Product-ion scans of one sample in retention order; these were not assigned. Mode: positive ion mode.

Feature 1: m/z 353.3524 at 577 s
'103.041': 39
'113.145': 34
'142.132': 63
'158.964': 42
'161.020': 46
'161.126': 28
'209.213': 46
'216.925': 50
'217.105': 33
'218.925': 37
'226.949': 41
'269.156': 38
'284.798': 33
'284.953': 33
'308.333': 33
'309.353': 41
'320.252': 34
'337.255': 33
'347.112': 33
'351.206': 38
'351.339': 92
'353.356': 100

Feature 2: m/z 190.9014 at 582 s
'87.044': 100
'130.085': 78
'130.932': 49
'131.082': 36
'149.099': 40
'161.096': 26
'174.102': 35

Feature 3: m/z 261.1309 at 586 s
'80.949': 8
'87.045': 11
'144.078': 8
'166.050': 6
'180.842': 9
'186.112': 7
'217.088': 6
'220.957': 9
'243.151': 6
'258.905': 2
'261.130': 100

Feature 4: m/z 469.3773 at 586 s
'108.058': 21
'156.133': 19
'162.048': 16
'162.994': 17
'184.888': 19
'200.954': 22
'205.201': 25
'206.190': 21
'214.259': 19
'241.084': 18
'287.027': 16
'287.174': 15
'300.183': 25
'352.795': 16
'362.351': 26
'398.931': 17
'402.716': 17
'451.362': 15
'466.516': 20
'467.393': 15
'467.479': 21
'469.378': 100

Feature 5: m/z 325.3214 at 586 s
'90.977': 26
'112.035': 26
'158.963': 56
'211.124': 33
'213.163': 20
'227.150': 21
'242.900': 35
'280.303': 26
'307.074': 22
'308.183': 33
'325.322': 100

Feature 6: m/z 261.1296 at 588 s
'90.977': 9
'124.085': 5
'184.858': 8
'188.081': 3
'194.033': 8
'214.151': 6
'219.143': 6
'227.168': 6
'244.156': 9
'245.111': 5
'259.116': 8
'261.132': 100

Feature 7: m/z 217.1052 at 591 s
'80.949': 16
'82.947': 13
'101.061': 15
'123.091': 13
'146.070': 13
'148.939': 11
'152.191': 14
'157.081': 16
'158.087': 24
'177.102': 19
'190.041': 2
'217.106': 100

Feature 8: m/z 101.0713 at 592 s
'83.083': 19
'101.072': 100

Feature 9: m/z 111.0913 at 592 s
'110.074': 32
'110.868': 9
'111.058': 14
'111.092': 100

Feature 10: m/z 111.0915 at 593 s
'93.042': 15
'111.092': 100

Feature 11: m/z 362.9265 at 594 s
'80.953': 23
'90.978': 33
'91.983': 26
'133.066': 23
'151.101': 27
'158.962': 52
'164.079': 24
'184.986': 22
'194.189': 27
'207.973': 23
'217.109': 30
'226.950': 100
'247.117': 33
'252.124': 21
'264.169': 24
'269.136': 31
'283.180': 31
'295.086': 26
'303.191': 26
'319.254': 21
'346.138': 28
'361.152': 24

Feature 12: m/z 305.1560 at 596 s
'98.016': 9
'115.116': 15
'127.926': 1
'141.978': 16
'166.105': 10
'189.105': 15
'207.111': 11
'225.171': 12
'236.926': 11
'241.749': 1
'243.216': 10
'244.150': 12
'249.134': 24
'274.183': 11
'276.152': 16
'285.245': 15
'287.145': 9
'302.095': 4
'303.143': 13
'303.187': 11
'305.160': 100

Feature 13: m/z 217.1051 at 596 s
'82.947': 11
'89.920': 11
'96.068': 3
'135.087': 16
'150.081': 10
'152.088': 9
'158.079': 13
'158.964': 14
'160.093': 6
'161.113': 10
'171.090': 13
'172.087': 15
'176.120': 14
'177.108': 15
'182.031': 10
'182.864': 9
'200.095': 10
'202.117': 9
'217.107': 100

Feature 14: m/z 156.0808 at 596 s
'97.074': 8
'101.059': 11
'110.080': 10
'127.087': 15
'128.064': 13
'140.973': 12
'143.125': 4
'146.893': 1
'154.063': 6
'156.081': 100

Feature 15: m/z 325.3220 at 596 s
'83.086': 21
'90.973': 20
'97.103': 36
'143.118': 33
'158.963': 21
'177.166': 23
'181.174': 23
'184.084': 27
'187.117': 25
'197.058': 23
'214.174': 21
'219.061': 29
'222.212': 26
'239.116': 33
'242.121': 33
'251.080': 23
'256.913': 26
'257.073': 24
'270.122': 24
'292.881': 29
'323.184': 21
'325.322': 100

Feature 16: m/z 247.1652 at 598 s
'101.059': 16
'121.977': 17
'124.039': 17
'124.086': 100
'125.095': 23
'149.086': 18
'158.968': 15
'164.066': 15
'172.100': 14
'175.105': 19
'181.085': 17
'182.783': 16
'186.117': 13
'189.132': 12
'206.142': 17
'206.876': 9
'213.116': 22
'221.921': 10
'230.144': 15
'231.123': 35
'247.165': 50

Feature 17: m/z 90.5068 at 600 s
'77.997': 17
'78.949': 15
'79.000': 15
'79.019': 67
'79.089': 13
'82.022': 17
'87.004': 67
'87.969': 21
'88.004': 100
'88.021': 58
'89.002': 72

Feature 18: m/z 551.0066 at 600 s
'95.011': 60
'115.960': 37
'172.105': 24
'228.906': 24
'230.922': 23
'231.970': 31
'260.896': 24
'277.922': 24
'308.993': 25
'326.829': 28
'415.990': 26
'472.772': 25
'517.987': 28
'526.989': 62
'527.496': 30
'527.992': 100
'528.490': 39
'528.991': 37
'537.001': 94
'538.006': 53
'539.504': 49
'545.946': 26

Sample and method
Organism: Homo sapiens
Acquired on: maXis (Bruker Daltonics maXis series)
Study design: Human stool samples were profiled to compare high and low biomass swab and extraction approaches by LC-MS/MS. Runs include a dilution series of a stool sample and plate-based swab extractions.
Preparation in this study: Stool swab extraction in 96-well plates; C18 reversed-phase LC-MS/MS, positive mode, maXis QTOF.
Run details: material: human stool
Dataset: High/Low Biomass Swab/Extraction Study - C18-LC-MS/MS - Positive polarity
